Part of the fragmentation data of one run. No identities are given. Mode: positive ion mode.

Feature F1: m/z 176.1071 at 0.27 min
Peak m/z	Height
68.054	38
70.072	999
71.073	37
82.072	33
84.085	57
86.066	82
87.049	76
98.065	140
112.083	40
113.016	39
113.076	384
114.061	52
115.030	37
116.075	181
119.025	55
130.101	116
131.024	60
133.038	58
143.025	42
145.022	32
159.083	60
161.034	32

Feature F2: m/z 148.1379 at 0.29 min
Peak m/z	Height
68.988	65
82.020	51
82.071	25
84.050	408
84.087	999
84.967	24
85.089	58
86.999	231
87.049	56
96.994	55
100.030	44
105.008	240
110.014	81
119.024	34
123.020	60
123.087	26
124.027	31
128.025	101
130.090	33
146.037	29
146.124	23
148.138	371

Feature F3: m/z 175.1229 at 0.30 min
Peak m/z	Height
68.057	67
70.072	999
84.088	118
84.966	306
86.999	92
98.983	99
101.015	108
102.975	107
113.012	130
113.077	83
114.063	81
116.077	79
116.995	80
118.040	65
119.023	123
130.099	151
131.023	279
141.072	65
149.018	82
149.034	75
163.000	98
164.998	68

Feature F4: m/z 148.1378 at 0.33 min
Peak m/z	Height
61.018	38
68.989	232
82.021	72
84.051	440
84.087	999
84.968	28
85.054	30
85.072	43
85.090	64
86.999	491
96.994	224
100.031	65
105.009	366
110.014	108
118.036	29
123.020	159
124.999	28
128.024	194
130.091	41
131.024	30
146.036	64
148.138	213

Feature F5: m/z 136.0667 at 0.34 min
Peak m/z	Height
91.059	31
92.029	147
93.051	41
94.045	77
107.054	20
109.055	40
110.040	54
119.040	999
120.044	29
131.024	22
136.067	519

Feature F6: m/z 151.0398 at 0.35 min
Peak m/z	Height
61.018	36
66.026	43
68.989	332
69.990	36
82.020	187
86.998	999
88.000	119
88.997	83
96.994	286
97.994	45
100.030	181
105.008	672
106.010	53
107.005	62
110.014	284
111.015	41
118.041	77
123.019	235
128.024	436
129.025	39
135.035	55
146.034	149

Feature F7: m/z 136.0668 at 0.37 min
Peak m/z	Height
91.061	47
92.030	130
93.051	34
94.046	63
107.055	21
109.056	51
110.040	32
119.040	999
120.041	38
136.067	550

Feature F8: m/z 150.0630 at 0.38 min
Peak m/z	Height
61.018	91
68.989	246
82.020	164
84.050	192
86.999	999
87.999	119
96.994	207
100.030	200
102.060	71
105.008	715
106.010	79
110.014	292
110.039	57
110.980	64
118.040	88
123.020	223
128.024	495
129.024	62
133.040	88
135.035	139
146.035	116
147.001	57

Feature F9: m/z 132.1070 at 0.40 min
Peak m/z	Height
69.077	160
70.071	70
84.087	115
86.102	999
87.104	57
110.981	66
119.042	66
128.992	50
132.107	50

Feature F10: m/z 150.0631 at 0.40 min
Peak m/z	Height
61.018	190
68.989	219
74.030	112
82.020	121
84.051	403
86.999	999
87.032	145
87.999	218
96.994	435
100.030	100
102.061	123
105.008	955
107.006	134
110.014	264
110.040	144
110.980	100
118.042	145
123.019	163
128.024	541
128.991	131
135.036	128
146.033	237

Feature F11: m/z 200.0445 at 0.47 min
Peak m/z	Height
86.103	95
86.999	149
105.009	88
110.076	206
110.981	358
113.013	532
114.015	94
123.010	96
128.991	271
131.023	999
132.024	92
133.019	142
147.002	219
149.034	504
154.038	177
156.983	269
159.021	150
163.001	88
172.052	91
174.989	147
177.029	175
193.007	142

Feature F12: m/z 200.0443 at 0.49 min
Peak m/z	Height
84.088	125
86.997	89
110.076	128
110.980	172
113.014	448
123.011	105
128.990	298
131.024	999
132.026	100
133.023	80
136.031	157
147.002	159
149.034	321
154.039	183
156.985	153
159.019	71
163.050	77
172.050	91
174.992	169
176.984	98
177.031	170
193.007	95

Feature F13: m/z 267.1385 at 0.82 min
Peak m/z	Height
84.049	73
84.086	245
86.104	81
102.059	59
103.061	106
110.076	97
116.074	65
118.071	59
120.048	54
120.086	999
123.051	78
129.106	80
130.092	57
131.003	51
136.068	159
147.117	101
152.063	256
166.093	53
175.124	99
177.046	65
221.169	108
234.954	52

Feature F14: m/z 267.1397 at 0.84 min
Peak m/z	Height
70.072	46
84.087	127
85.035	36
95.091	36
103.060	71
110.078	54
116.076	52
120.048	44
120.086	999
121.089	102
123.049	85
129.105	41
130.055	46
130.092	36
136.067	175
137.115	43
147.118	48
152.059	101
175.125	45
183.118	70
198.017	44
234.952	82

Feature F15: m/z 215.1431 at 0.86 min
Peak m/z	Height
70.071	524
72.088	588
73.090	55
84.087	215
84.965	422
86.101	62
98.980	112
102.976	64
110.077	70
116.077	999
117.080	68
125.077	83
156.980	101
158.932	100
158.978	97
168.983	59
174.990	70
176.987	77
198.932	73

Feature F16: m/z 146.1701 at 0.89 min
Peak m/z	Height
72.086	75
77.046	97
79.062	57
84.049	44
84.086	133
103.060	36
105.050	165
107.054	999
108.060	46
112.116	62
115.971	37
128.054	39
133.984	59
142.990	59

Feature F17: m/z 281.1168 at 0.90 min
Peak m/z	Height
70.072	51
72.088	49
84.088	124
103.061	117
107.056	51
110.077	83
120.086	999
121.088	56
123.049	48
130.092	61
132.966	47
134.061	61
136.079	143
137.068	65
146.064	127
147.119	65
151.129	256
188.076	65
203.944	46
219.193	75
235.184	409
236.191	58

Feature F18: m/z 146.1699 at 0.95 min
Peak m/z	Height
72.087	115
84.087	106
84.965	68
95.055	53
103.061	56
105.050	130
107.054	999
112.115	75
124.982	39
128.055	68

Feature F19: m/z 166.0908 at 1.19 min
Peak m/z	Height
77.044	52
79.061	57
84.966	511
85.971	36
91.059	61
93.077	77
94.070	28
95.055	32
102.975	135
103.060	868
104.062	61
105.050	140
105.071	25
107.055	26
117.064	51
120.085	999
121.088	80
128.055	37
133.986	76
142.991	82
144.048	26
145.058	37

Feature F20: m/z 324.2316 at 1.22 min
Peak m/z	Height
72.088	70
84.088	125
110.076	114
112.118	63
120.085	58
129.110	56
130.091	68
132.088	74
137.063	458
175.124	95
179.076	53
236.132	999
307.205	138
324.228	92

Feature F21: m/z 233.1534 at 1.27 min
Peak m/z	Height
74.066	219
86.102	387
107.055	274
110.076	224
132.088	169
132.104	252
158.930	174
168.928	139
174.991	149
185.088	338
186.938	149
198.935	999
199.001	155
216.946	883
221.062	227
222.009	122

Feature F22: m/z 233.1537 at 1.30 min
Peak m/z	Height
74.066	294
86.100	230
107.056	270
110.079	213
120.084	147
129.106	215
130.072	171
158.930	172
168.925	150
180.927	176
185.086	277
186.940	191
198.932	930
216.944	999
217.944	154

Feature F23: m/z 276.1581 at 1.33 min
Peak m/z	Height
86.102	139
107.052	38
110.076	37
132.108	86
134.948	40
136.080	75
143.122	39
169.937	42
188.980	37
189.131	31
192.025	39
198.936	163
199.937	36
213.927	70
216.944	296
230.937	35
234.956	999
235.955	110
236.951	77
248.943	35
252.965	161
253.966	32

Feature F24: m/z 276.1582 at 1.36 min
Peak m/z	Height
84.087	51
86.101	75
98.982	30
110.077	45
116.077	34
117.074	31
119.057	50
120.086	35
132.107	125
136.081	133
143.123	68
198.935	179
200.930	30
213.926	61
216.945	215
217.946	48
234.917	36
234.955	999
235.953	75
236.954	91
252.965	150
254.918	30

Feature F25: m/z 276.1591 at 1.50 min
Peak m/z	Height
84.049	31
86.102	54
91.059	35
107.056	37
110.076	30
120.083	40
132.107	51
136.080	184
143.124	67
149.060	26
180.949	26
189.127	35
198.935	160
213.926	63
216.945	222
218.944	26
230.933	31
234.956	999
235.955	121
236.955	95
252.965	208
253.971	26

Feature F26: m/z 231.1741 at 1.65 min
Peak m/z	Height
69.077	90
70.071	69
72.088	384
74.066	57
84.087	71
84.966	126
86.102	999
120.087	78
142.071	76
152.961	63
158.934	107
163.033	58
198.940	54
212.923	60
216.942	63

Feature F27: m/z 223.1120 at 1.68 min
Peak m/z	Height
84.086	58
84.965	44
103.060	107
107.058	83
108.073	132
120.086	999
121.089	79
130.069	52
130.091	66
131.056	46
134.943	68
149.065	64
156.978	41
158.972	58
170.970	64
174.989	79
176.988	55
179.008	74
184.972	52
185.086	284
186.094	166
221.062	56

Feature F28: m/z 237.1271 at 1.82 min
Peak m/z	Height
84.966	52
103.058	44
107.056	44
120.085	564
131.054	43
132.086	60
166.092	75
167.922	74
168.932	49
169.934	75
184.974	42
185.931	74
186.938	52
192.105	43
198.935	154
199.933	47
201.926	65
203.941	59
216.945	158
217.946	54
218.938	40
234.955	999

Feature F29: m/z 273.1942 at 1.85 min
Peak m/z	Height
86.101	52
110.075	52
116.077	77
121.071	56
129.107	62
131.008	52
149.065	49
153.072	93
186.117	49
198.935	175
206.125	51
216.944	238
234.955	999
252.965	78

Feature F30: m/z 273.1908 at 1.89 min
Peak m/z	Height
84.087	44
84.964	57
110.076	76
116.075	56
174.906	43
198.936	196
216.945	189
234.955	999
252.967	137
260.919	42

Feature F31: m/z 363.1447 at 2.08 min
Peak m/z	Height
86.040	142
86.103	69
110.076	51
113.078	75
188.077	62
232.112	75
260.109	283
261.108	72
276.101	61
278.116	236
282.034	71
296.867	51
304.097	999
305.096	160
337.210	79
338.911	53

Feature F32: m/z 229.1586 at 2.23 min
Peak m/z	Height
69.076	101
70.072	203
72.087	55
86.102	742
110.076	64
116.076	999
117.078	55
174.988	55
182.941	58

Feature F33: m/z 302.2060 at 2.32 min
Peak m/z	Height
72.086	72
74.067	75
82.070	92
83.069	75
84.087	183
85.034	134
86.102	258
100.081	999
102.096	175
110.074	121
126.096	81
132.105	119
136.078	75
137.063	77
145.102	308
146.086	225
187.110	74
230.933	152
233.152	100
245.130	85
259.168	85
263.909	95

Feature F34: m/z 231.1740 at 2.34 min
Peak m/z	Height
69.078	37
70.072	304
72.087	650
84.085	42
86.103	661
116.076	999
117.079	46
130.093	66
132.084	38
132.107	56
198.936	37
216.947	33

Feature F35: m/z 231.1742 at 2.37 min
Peak m/z	Height
69.078	60
70.072	429
72.087	799
73.090	31
74.065	53
84.087	32
86.102	674
87.107	51
110.078	43
116.076	999
117.079	33
130.103	38
132.106	117
198.932	46
200.952	51
216.945	32

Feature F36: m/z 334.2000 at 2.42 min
Peak m/z	Height
74.066	143
84.050	141
84.085	62
86.102	172
102.061	307
110.076	104
112.082	149
130.092	999
131.094	85
132.107	361
155.086	195
157.102	100
159.082	66
162.058	65
173.097	289
175.113	326
187.150	90
197.133	135
203.109	62
215.145	71
233.154	175
243.140	123

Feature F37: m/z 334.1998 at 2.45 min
Peak m/z	Height
74.065	127
84.050	193
86.103	195
102.060	433
110.076	134
112.081	202
130.091	999
132.107	333
136.080	95
141.071	88
155.085	192
157.101	134
173.097	280
175.113	364
187.148	89
197.132	190
203.107	76
215.141	96
233.154	137
243.138	128
272.162	98
291.016	88

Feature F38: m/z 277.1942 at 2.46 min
Peak m/z	Height
84.086	116
107.054	405
108.057	52
112.117	50
120.087	80
136.082	104
149.063	85
156.085	50
165.027	49
183.037	73
198.934	79
201.046	71
206.122	999
207.124	96
216.945	198
227.028	82
234.955	741
235.954	110
236.952	51
245.036	88
252.967	116
277.195	142

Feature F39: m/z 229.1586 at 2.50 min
Peak m/z	Height
70.072	307
71.075	23
72.087	161
84.087	22
86.102	415
87.107	36
110.076	41
116.076	999
117.079	49
123.052	24
149.066	22

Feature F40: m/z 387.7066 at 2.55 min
Peak m/z	Height
70.071	246
84.049	279
84.087	223
86.101	538
102.060	314
129.108	236
130.091	359
132.107	371
141.071	276
143.049	209
147.118	446
159.082	492
167.083	182
173.095	216
187.076	348
195.081	231
197.135	177
201.128	310
244.169	999
245.169	172
281.115	180
331.199	308

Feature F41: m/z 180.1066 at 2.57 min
Peak m/z	Height
77.045	47
91.060	60
93.076	119
97.974	45
103.060	399
104.054	58
105.050	81
120.086	999
120.957	67
132.050	47
135.038	37
156.977	114
158.974	50
160.045	83
174.989	173
176.985	97

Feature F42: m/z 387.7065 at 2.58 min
Peak m/z	Height
70.072	114
84.050	117
86.103	240
102.061	180
110.077	113
129.108	234
130.091	207
132.108	175
141.071	141
143.049	131
147.117	415
157.102	132
159.082	272
187.076	193
197.130	127
201.127	240
202.089	168
226.160	182
239.106	183
244.169	999
245.171	111
331.201	260

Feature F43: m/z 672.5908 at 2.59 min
Peak m/z	Height
85.034	102
111.050	64
126.060	87
129.059	170
138.060	263
144.070	90
168.071	89
186.081	85
204.092	164
262.074	108
334.190	999
335.190	147
352.196	60
353.112	436
426.141	113
480.247	338
481.249	102
499.172	87
523.140	89
543.159	73
626.305	410
627.303	160

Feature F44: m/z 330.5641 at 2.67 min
Peak m/z	Height
134.065	33
144.049	48
162.060	999
163.063	90
174.027	30
190.054	49
192.037	54
202.022	108
208.065	37
210.048	73
218.017	24
220.032	100
228.058	39
236.027	38
238.042	115
246.011	99
254.037	51
256.053	100
264.021	207
282.032	311
283.035	35
300.042	32

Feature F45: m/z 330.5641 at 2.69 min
Peak m/z	Height
134.065	37
144.049	50
162.060	999
163.063	86
174.027	29
190.054	56
192.038	55
202.022	102
208.065	38
210.048	80
218.017	26
220.032	99
228.059	40
236.028	38
238.042	118
246.011	107
254.037	58
256.053	95
264.022	214
282.032	316
283.035	32
300.043	35

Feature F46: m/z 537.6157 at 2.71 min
Peak m/z	Height
162.060	999
163.063	107
190.054	329
191.057	46
208.065	485
209.068	65
236.042	39
246.011	114
264.022	250
265.025	29
282.032	394
283.035	54
300.042	45
328.038	26
453.063	714
454.067	180
455.068	29
471.072	168
472.078	43

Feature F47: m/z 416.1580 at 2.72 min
Peak m/z	Height
103.044	29
110.065	62
127.043	80
134.065	24
152.074	23
162.060	999
163.063	101
190.054	210
191.058	24
208.065	328
209.068	54

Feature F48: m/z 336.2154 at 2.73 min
Peak m/z	Height
70.073	67
72.087	66
84.087	62
100.080	69
107.054	222
114.097	42
129.108	66
130.092	94
138.096	67
146.065	62
147.117	106
149.064	73
162.060	134
171.118	77
183.118	68
200.144	45
206.121	999
207.125	71
230.153	43
248.165	148
264.020	45
282.029	73

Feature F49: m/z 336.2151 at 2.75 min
Peak m/z	Height
72.088	134
100.081	386
107.055	313
110.076	94
129.107	112
130.091	131
136.080	116
146.066	125
147.118	106
149.064	95
162.060	225
171.117	124
171.154	146
183.117	148
188.180	122
200.144	117
206.122	999
207.125	105
220.138	143
248.164	159
264.023	88
282.030	155

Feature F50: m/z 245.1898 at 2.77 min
Peak m/z	Height
69.077	68
84.087	65
86.102	999
116.055	74
132.106	39
134.065	67
144.049	139
155.122	51
162.060	782
163.064	58
174.025	72
184.011	44
190.021	49
192.037	104
202.022	139
208.032	62
210.048	145
218.016	75
220.031	148
228.059	49
236.026	70
238.043	144

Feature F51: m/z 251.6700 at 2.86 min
Peak m/z	Height
84.051	101
84.088	334
86.102	290
110.077	157
120.087	143
129.108	167
130.072	109
130.092	291
137.066	70
147.119	129
151.130	77
158.096	89
162.061	137
163.126	96
175.120	139
216.943	94
221.169	74
234.955	238
235.956	71
249.129	75
249.162	999
250.167	227

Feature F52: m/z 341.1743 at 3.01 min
Peak m/z	Height
70.073	273
84.086	173
86.102	251
108.049	304
110.075	244
116.075	151
120.086	186
126.060	162
136.081	270
137.065	386
162.059	294
162.106	414
166.055	378
188.086	715
246.050	418
247.054	366
258.048	264
296.163	309
297.147	325
306.052	463
322.145	999
341.177	362

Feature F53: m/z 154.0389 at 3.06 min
Peak m/z	Height
102.049	83
104.055	80
105.053	67
118.046	51
128.054	606
129.061	999
130.069	327
132.049	498
133.059	73
134.027	46
144.048	52
145.056	101
146.065	593

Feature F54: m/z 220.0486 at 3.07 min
Peak m/z	Height
105.051	27
107.055	97
118.068	34
120.088	61
121.070	26
128.055	397
129.057	91
130.071	64
132.049	157
146.065	999
147.068	87
162.061	30
174.027	72
183.039	30
184.012	205
186.027	71
192.016	31
192.036	38
202.022	445
203.026	47
204.033	46
217.991	38

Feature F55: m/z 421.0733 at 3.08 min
Peak m/z	Height
86.102	45
110.077	40
120.086	37
136.080	89
143.123	36
146.066	83
184.012	49
186.027	130
202.024	75
204.038	126
220.033	104
222.048	117
230.017	329
238.042	136
240.057	135
248.027	586
249.031	73
266.037	999
267.041	121
284.048	113
339.231	40
421.073	90

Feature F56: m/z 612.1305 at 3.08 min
Peak m/z	Height
146.064	51
192.070	23
230.016	163
231.021	21
248.026	354
249.030	38
266.037	575
267.041	68
284.048	59
418.129	23
421.074	999
422.077	242
423.079	44
439.083	184
440.087	56

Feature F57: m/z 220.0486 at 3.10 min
Peak m/z	Height
103.059	68
105.050	72
107.055	126
118.072	65
120.085	51
128.054	483
129.052	97
130.070	112
132.049	145
146.065	999
147.070	66
156.061	254
160.028	54
162.060	64
174.026	113
183.028	64
184.012	200
186.027	74
192.037	64
202.022	372
204.040	72
209.045	51

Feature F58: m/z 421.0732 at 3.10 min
Peak m/z	Height
110.077	157
120.086	111
129.109	111
136.080	122
146.065	200
162.060	97
186.029	155
204.036	104
220.031	116
222.048	123
229.158	137
230.017	304
238.043	118
240.057	181
248.027	790
266.037	999
267.042	133
276.199	273
284.046	122
321.220	113
339.232	371
421.073	107

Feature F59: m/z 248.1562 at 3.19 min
Peak m/z	Height
84.087	117
91.059	84
103.059	69
104.066	40
107.055	119
112.118	237
113.076	105
119.055	60
120.062	81
129.143	49
131.054	109
155.122	574
163.042	51
179.091	59
181.069	40
182.077	80
197.101	55
207.086	55
210.072	120
211.077	43
225.095	999
226.099	122

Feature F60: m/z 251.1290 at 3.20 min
Peak m/z	Height
84.086	433
91.060	153
103.061	218
104.065	105
107.054	564
110.076	109
112.117	504
113.075	159
113.121	109
119.054	159
120.060	136
120.086	220
131.054	196
155.123	585
156.126	350
197.102	105
210.070	242
211.076	163
225.095	999
226.099	863
227.101	150
234.955	106

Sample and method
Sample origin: Mus musculus
Mass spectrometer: impact
Preparation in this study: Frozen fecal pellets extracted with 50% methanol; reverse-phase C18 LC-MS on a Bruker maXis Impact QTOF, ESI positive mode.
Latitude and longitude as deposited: 32.84 N, 117.26 W
Method: LC-MS C18 positive ESI, maXis Impact
Extract: 50% methanol
Health: Chagas disease (infected)
Treatment: Trypanosoma cruzi infection (CL+Luc)
Time: day 49 post-infection
Material: feces
Infection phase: post
Keywords: Chagas, fecal, Trypanosoma cruzi
